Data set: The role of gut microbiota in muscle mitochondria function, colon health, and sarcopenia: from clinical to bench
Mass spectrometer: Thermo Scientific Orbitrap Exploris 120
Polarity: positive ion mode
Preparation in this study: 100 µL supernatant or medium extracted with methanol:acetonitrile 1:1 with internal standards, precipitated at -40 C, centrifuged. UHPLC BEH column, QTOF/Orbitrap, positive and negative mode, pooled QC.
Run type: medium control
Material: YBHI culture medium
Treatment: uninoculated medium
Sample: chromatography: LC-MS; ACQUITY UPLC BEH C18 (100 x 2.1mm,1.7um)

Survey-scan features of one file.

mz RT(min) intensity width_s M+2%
289.2 2.63 1.1e7 4 -
74.1 2.63 8.8e6 3 -
274.2 2.63 5.4e6 8 -
602.3 2.63 4.0e6 5 -
439.3 2.64 1.0e7 9 -
569.3 2.64 6.1e6 3 -
292.1 2.64 5.7e6 3 -
698.4 2.64 4.1e6 5 -
188.1 2.66 3.5e8 2 -
205.1 2.66 2.0e8 3 -
130.1 2.66 2.9e7 3 -
70.1 2.66 7.1e6 3 -
146.1 2.66 6.6e6 3 -
112.1 2.66 6.1e6 3 -
456.3 2.66 4.7e6 6 -
189.1 2.67 1.1e8 6 -
496.3 2.67 6.9e7 4 5
700.4 2.67 2.9e7 3 8
284.1 2.67 2.5e7 3 11
518.3 2.67 1.5e7 4 5
684.4 2.67 1.3e7 3 -
283.1 2.67 1.1e7 3 -
625.4 2.67 1.1e7 3 -
152.1 2.67 8.9e6 3 -
479.3 2.67 8.9e6 4 -
345.2 2.67 7.4e6 5 -
534.2 2.67 5.6e6 3 21
232.2 2.67 5.1e6 3 -
159.1 2.67 4.7e6 3 -
429.3 2.67 4.6e6 9 -
132.1 2.68 6.0e8 3 -
86.1 2.68 2.2e8 3 -
219.1 2.68 8.5e7 5 -
215.1 2.68 1.9e7 3 -
714.4 2.68 9.9e6 3 -
243.1 2.68 4.7e6 3 -
294.1 2.69 2.0e7 3 -
223.1 2.69 1.0e7 3 -
359.2 2.69 7.6e6 7 -
260.2 2.69 4.9e6 3 -
689.4 2.70 4.4e7 5 9
562.3 2.70 4.3e7 4 7
334.2 2.70 1.1e7 3 -
765.5 2.70 1.1e7 3 10
584.3 2.70 6.9e6 3 9
403.3 2.70 4.3e6 3 -
229.2 2.71 8.8e7 3 -
252.1 2.71 8.0e6 3 -
104.1 2.72 1.3e8 4 -
330.2 2.73 4.8e6 3 -
280.1 2.73 4.4e6 4 -
118.1 2.74 3.6e8 4 -
221.2 2.74 9.6e7 4 -
330.1 2.74 1.4e7 3 -
236.2 2.76 2.0e7 3 -
257.1 2.76 6.7e6 3 -
352.2 2.76 6.4e6 3 -
387.3 2.78 6.7e6 3 -
246.2 2.78 6.6e6 3 -
263.1 2.78 4.5e6 3 -
132.1 2.79 3.1e8 4 -
86.1 2.79 1.4e8 4 -
247.2 2.79 3.8e7 4 -
647.4 2.79 1.0e7 4 10
528.3 2.79 9.0e6 3 -
252.1 2.79 6.7e6 3 -
203.1 2.79 5.7e6 3 -
397.2 2.80 1.6e7 4 -
552.3 2.80 8.2e6 4 -
619.3 2.80 6.4e6 3 -
530.3 2.81 1.2e8 5 6
270.2 2.82 8.3e6 5 -
130.1 2.82 7.2e6 10 -
368.2 2.82 6.4e6 4 -
279.1 2.83 1.4e7 5 -
711.4 2.83 7.2e6 3 -
553.3 2.83 5.5e6 7 -
659.4 2.83 4.1e6 3 -
652.4 2.84 4.1e8 3 8
674.4 2.84 7.3e7 4 8
72.5 2.84 1.7e7 3 -
781.5 2.84 7.1e6 3 -
330.2 2.84 7.0e6 3 -
456.3 2.84 7.0e6 5 -
72.6 2.84 6.0e6 3 -
769.5 2.84 5.3e6 3 -
150.1 2.86 1.9e8 3 4
189.1 2.86 6.3e7 4 -
242.2 2.86 3.2e7 3 3
690.4 2.86 1.2e7 4 13
266.1 2.86 1.2e7 3 -
237.1 2.86 7.8e6 3 -
320.2 2.86 7.2e6 8 -
479.2 2.86 7.1e6 3 -
239.1 2.86 6.5e6 3 -
253.1 2.86 6.4e6 3 -
893.6 2.86 4.7e6 3 -
133.0 2.87 3.0e7 4 4
805.4 2.87 2.5e7 4 14
241.2 2.88 1.0e7 3 -
518.3 2.88 9.3e6 4 -
601.3 2.88 5.8e6 5 -
465.3 2.88 5.1e6 4 -
415.3 2.88 4.3e6 8 -
604.3 2.88 4.3e6 3 -
138.1 2.89 2.1e7 3 1
304.2 2.90 6.7e6 3 -
260.2 2.91 6.7e7 3 -
1100.6 2.91 3.5e7 3 22
576.3 2.91 2.8e7 7 6
175.1 2.91 2.5e7 3 -
442.3 2.91 1.4e7 4 -
411.3 2.91 1.3e7 3 -
1122.6 2.91 6.5e6 3 22
331.2 2.91 5.6e6 3 -
561.3 2.92 3.9e6 3 -
215.1 2.93 1.1e8 2 1
470.3 2.94 2.9e7 5 -
295.2 2.94 6.8e6 3 -
282.1 2.94 4.9e6 3 -
261.2 2.95 1.5e7 3 -
519.3 2.95 5.9e6 3 -
486.3 2.97 7.0e6 6 -
290.2 2.97 5.1e6 5 -
402.2 2.97 4.2e6 3 -
602.4 2.97 4.1e6 4 -
246.1 2.98 7.2e7 3 -
256.2 2.98 2.4e7 3 -
205.1 2.98 1.7e7 5 7
286.2 2.98 9.1e6 3 -
376.2 2.98 8.0e6 3 -
631.3 2.98 7.9e6 3 6
354.2 2.98 6.2e6 3 -
340.2 2.98 4.7e6 3 -
366.2 3.01 2.6e8 3 2
392.2 3.01 7.4e6 3 -
731.4 3.01 7.2e6 3 -
247.1 3.01 7.1e6 5 -
276.2 3.01 6.5e6 3 -
753.4 3.01 4.5e6 3 13
118.1 3.02 2.3e8 3 -
269.2 3.02 1.7e8 3 1
72.1 3.02 9.9e7 3 -
706.3 3.02 1.5e7 3 10
617.3 3.02 8.9e6 3 15
316.2 3.02 5.4e6 3 -
306.2 3.02 4.9e6 3 -
723.4 3.02 4.6e6 3 7
358.2 3.02 4.2e6 3 17
254.2 3.03 2.8e8 2 -
698.4 3.03 1.0e7 3 -
182.1 3.04 7.4e7 3 -
165.1 3.04 1.7e7 3 -
736.4 3.04 5.6e6 3 -
136.1 3.04 4.7e6 3 -
310.1 3.05 5.1e6 3 -
206.0 3.07 9.1e6 3 -
194.0 3.09 4.7e6 5 -
136.9 3.11 5.7e7 4 16
332.9 3.12 6.2e7 5 29
234.9 3.12 4.9e7 5 22
192.0 3.12 2.8e7 3 -
528.8 3.12 2.2e7 3 -
626.8 3.12 2.0e7 3 -
116.1 3.12 1.6e7 4 -
430.9 3.12 1.4e7 5 -
628.8 3.12 1.0e7 3 25
530.8 3.12 9.9e6 3 18
387.9 3.12 8.9e6 3 29
724.8 3.12 6.6e6 3 -
681.9 3.12 6.5e6 3 -
583.9 3.12 6.2e6 3 -
432.9 3.12 4.8e6 3 -
485.9 3.12 4.5e6 3 -
290.0 3.12 4.3e6 3 -
726.8 3.12 4.2e6 3 25
176.9 3.13 1.1e7 5 -
94.9 3.14 5.3e6 3 -
196.0 3.15 5.5e6 3 -
466.2 3.17 3.0e7 3 8
428.2 3.17 1.7e7 3 -
347.2 3.17 1.3e7 3 -
158.1 3.17 9.8e6 4 -
385.1 3.17 6.3e6 3 -
546.2 3.17 5.7e6 2 9
228.2 3.17 4.1e6 5 -
508.2 3.19 1.8e7 3 5
254.2 3.21 6.6e7 2 -
674.3 3.21 3.1e7 4 8
712.3 3.21 2.9e7 5 15
303.2 3.21 1.0e7 3 5
1124.6 3.21 7.5e6 4 20
1162.6 3.21 3.9e6 5 25
751.4 3.22 1.6e7 5 11
161.1 3.22 7.8e6 3 -
525.3 3.22 5.0e6 3 -
221.1 3.22 4.0e6 3 -
191.1 3.24 6.9e6 3 -
482.2 3.25 6.7e6 5 10
262.1 3.25 6.4e6 3 -
306.0 3.25 4.7e6 3 -
444.2 3.26 1.1e7 5 4
346.1 3.26 6.2e6 3 -
555.2 3.27 1.3e7 4 5
758.4 3.29 1.0e8 3 12
796.4 3.29 7.5e7 3 17
797.4 3.29 3.3e7 3 7
491.2 3.29 1.6e7 3 -
217.1 3.29 1.2e7 3 -
780.4 3.29 6.0e6 3 -
202.1 3.29 4.4e6 3 -
84.3 3.29 4.4e6 3 -
326.2 3.29 4.2e6 4 -
226.2 3.30 5.2e7 3 -
1025.6 3.30 1.7e7 3 18
85.1 3.30 5.8e6 3 -
1063.5 3.30 4.9e6 3 -
397.2 3.31 3.4e7 3 18
359.3 3.31 7.6e6 3 -
795.4 3.31 6.0e6 3 -
294.2 3.32 4.8e6 3 -
258.1 3.33 1.5e7 3 3
267.1 3.33 1.4e7 3 -
575.3 3.33 4.3e6 9 -
207.1 3.35 6.0e6 3 -
730.4 3.36 7.4e7 3 11
475.2 3.36 4.3e7 4 3
288.2 3.36 3.4e7 5 -
588.3 3.36 1.1e7 3 8
147.1 3.36 1.1e7 3 -
513.2 3.36 8.3e6 4 10
697.3 3.36 5.2e6 3 -
659.3 3.37 9.6e6 4 8
501.3 3.37 8.4e6 3 6
681.3 3.39 1.1e7 3 -
843.4 3.39 7.5e6 2 13
497.2 3.39 6.4e6 3 -
523.2 3.39 6.0e6 2 -
225.0 3.41 4.0e6 3 -
298.0 3.42 6.8e7 4 -
134.0 3.42 4.2e7 3 -
462.0 3.42 2.9e7 4 -
544.0 3.42 2.6e7 4 4
380.0 3.42 2.0e7 4 -
626.0 3.42 1.9e7 4 -
327.1 3.42 1.1e7 3 -
216.0 3.42 9.0e6 3 -
322.1 3.42 8.0e6 5 -
573.1 3.42 8.0e6 3 -
491.1 3.42 7.6e6 3 -
655.1 3.42 5.8e6 3 -
404.0 3.42 5.5e6 3 -
486.0 3.42 5.5e6 4 -
409.1 3.42 5.5e6 3 -
245.0 3.42 5.3e6 3 -
256.0 3.42 5.0e6 3 -
737.1 3.42 4.9e6 3 -
90.1 3.43 7.3e6 5 -
708.0 3.44 1.4e7 4 5
790.0 3.44 1.1e7 3 -
872.0 3.44 7.5e6 3 -
814.0 3.44 6.4e6 4 -
582.5 3.44 5.6e6 3 -
896.0 3.44 4.8e6 3 -
954.0 3.44 4.5e6 3 -
623.5 3.44 4.3e6 4 -
269.0 3.45 3.3e8 5 1
433.0 3.45 1.2e8 5 2
105.0 3.45 1.1e8 7 -
187.0 3.45 1.0e8 6 -
515.0 3.45 9.8e7 4 3
351.0 3.45 8.2e7 5 2
597.0 3.45 6.7e7 3 4
679.0 3.45 4.6e7 3 5
761.0 3.45 2.8e7 3 5
293.0 3.45 2.2e7 7 -
843.0 3.45 2.1e7 3 7
539.0 3.45 1.8e7 5 -
227.0 3.45 1.8e7 8 -
621.0 3.45 1.7e7 5 -
703.0 3.45 1.5e7 3 -
375.0 3.45 1.5e7 7 -
457.0 3.45 1.5e7 6 -
785.0 3.45 1.3e7 3 -
568.0 3.45 1.1e7 5 -
925.0 3.45 1.1e7 3 -
650.0 3.45 8.6e6 5 -
867.0 3.45 8.1e6 3 -
732.0 3.45 7.7e6 4 -
1007.0 3.45 6.7e6 3 -
527.0 3.45 6.6e6 3 -
949.0 3.45 5.4e6 3 -
609.0 3.45 4.9e6 3 -
691.0 3.45 4.5e6 3 -
738.0 3.46 4.6e6 3 -
164.0 3.47 4.1e7 3 -
328.0 3.47 2.6e7 3 -
492.0 3.47 1.3e7 3 -
410.0 3.47 1.2e7 3 -
574.0 3.47 1.1e7 5 -
246.0 3.47 9.5e6 3 -
656.0 3.47 8.0e6 5 -
120.1 3.47 6.1e6 9 -
184.1 3.51 3.7e7 3 -
129.0 3.51 1.1e7 7 -
162.1 3.53 6.1e7 3 -
228.1 3.53 1.7e7 5 15
305.1 3.53 4.9e6 4 -
282.2 3.53 4.1e6 5 -
260.2 3.54 2.2e7 3 -
227.1 3.54 9.2e6 3 -
668.4 3.54 8.8e6 3 9
690.3 3.54 6.7e6 3 9
274.2 3.55 4.2e7 3 -
288.2 3.55 2.6e7 4 -
243.1 3.55 1.5e7 3 -
1008.6 3.55 1.1e7 3 16
1030.5 3.55 1.0e7 3 20
585.3 3.55 1.0e7 3 -
146.1 3.55 9.9e6 3 -
395.2 3.55 9.2e6 3 -
294.2 3.55 7.7e6 3 17
234.1 3.55 6.0e6 3 -
607.3 3.55 4.9e6 3 -
371.2 3.55 4.8e6 3 -
332.2 3.55 4.8e6 5 -
261.1 3.56 7.0e7 3 1
283.1 3.56 1.5e7 4 -
129.1 3.57 8.4e6 3 -
182.1 3.57 7.7e6 3 -
561.3 3.57 6.2e6 3 -
604.3 3.58 1.5e7 6 9
385.2 3.58 4.0e6 3 -
244.1 3.60 6.6e7 2 -
319.2 3.60 1.9e7 3 -
188.0 3.60 1.6e7 3 -
341.1 3.60 9.7e6 3 -
266.1 3.60 5.2e6 3 -
628.3 3.60 5.1e6 3 11
650.3 3.60 4.9e6 3 -
166.1 3.61 3.2e7 4 4
247.1 3.61 7.7e6 7 -
230.1 3.62 2.0e7 3 -
284.1 3.62 1.4e7 3 -
755.4 3.63 1.3e7 3 10
305.1 3.63 7.3e6 3 -
777.4 3.63 6.4e6 3 -
331.2 3.63 5.5e6 3 -
348.2 3.63 4.8e6 5 30
753.4 3.64 8.9e6 3 -
775.4 3.64 7.1e6 3 -
614.3 3.64 5.6e6 3 10
455.2 3.66 4.2e7 3 3
477.2 3.66 1.7e7 3 4
217.1 3.66 1.2e7 3 15
375.2 3.66 4.9e6 9 -
361.2 3.66 4.2e6 7 -
260.2 3.67 5.8e7 5 -
679.4 3.67 2.6e7 3 7
104.1 3.67 1.8e7 3 -
253.1 3.67 8.0e6 3 -
701.3 3.67 6.6e6 4 -
552.3 3.67 6.2e6 4 8
87.0 3.67 5.3e6 3 -
270.1 3.67 5.1e6 6 -
587.3 3.67 4.2e6 3 -
317.2 3.67 4.0e6 4 -
86.1 3.67 3.9e6 4 -
156.1 3.68 1.0e8 3 -
247.1 3.68 4.6e7 3 -
133.1 3.68 3.9e7 3 -
106.0 3.68 2.6e7 4 -
200.1 3.68 2.0e7 4 -
229.1 3.68 1.9e7 3 -
560.3 3.68 1.3e7 3 -
203.1 3.68 1.1e7 3 -
642.3 3.68 8.6e6 3 8
110.1 3.68 8.5e6 4 -
269.1 3.68 4.8e6 3 -
345.2 3.68 4.4e6 6 -
389.2 3.70 1.6e7 3 -
313.1 3.70 7.4e6 3 -
182.1 3.70 5.5e6 3 -
571.3 3.70 5.5e6 3 7
331.2 3.70 4.8e6 3 -
516.2 3.71 1.1e7 4 3
357.2 3.71 7.6e6 3 -
168.1 3.71 5.7e6 3 -
855.5 3.71 4.5e6 3 13
813.4 3.72 9.4e6 3 12
146.1 3.72 6.8e6 3 -
246.2 3.73 7.9e7 3 -
491.2 3.73 6.6e6 3 -
274.2 3.74 4.1e7 3 -
525.3 3.74 3.3e7 4 -
233.1 3.74 1.3e7 3 -
676.8 3.74 7.6e6 3 -
677.3 3.74 6.5e6 3 -
346.2 3.75 7.5e6 3 -
446.2 3.76 1.5e8 4 4
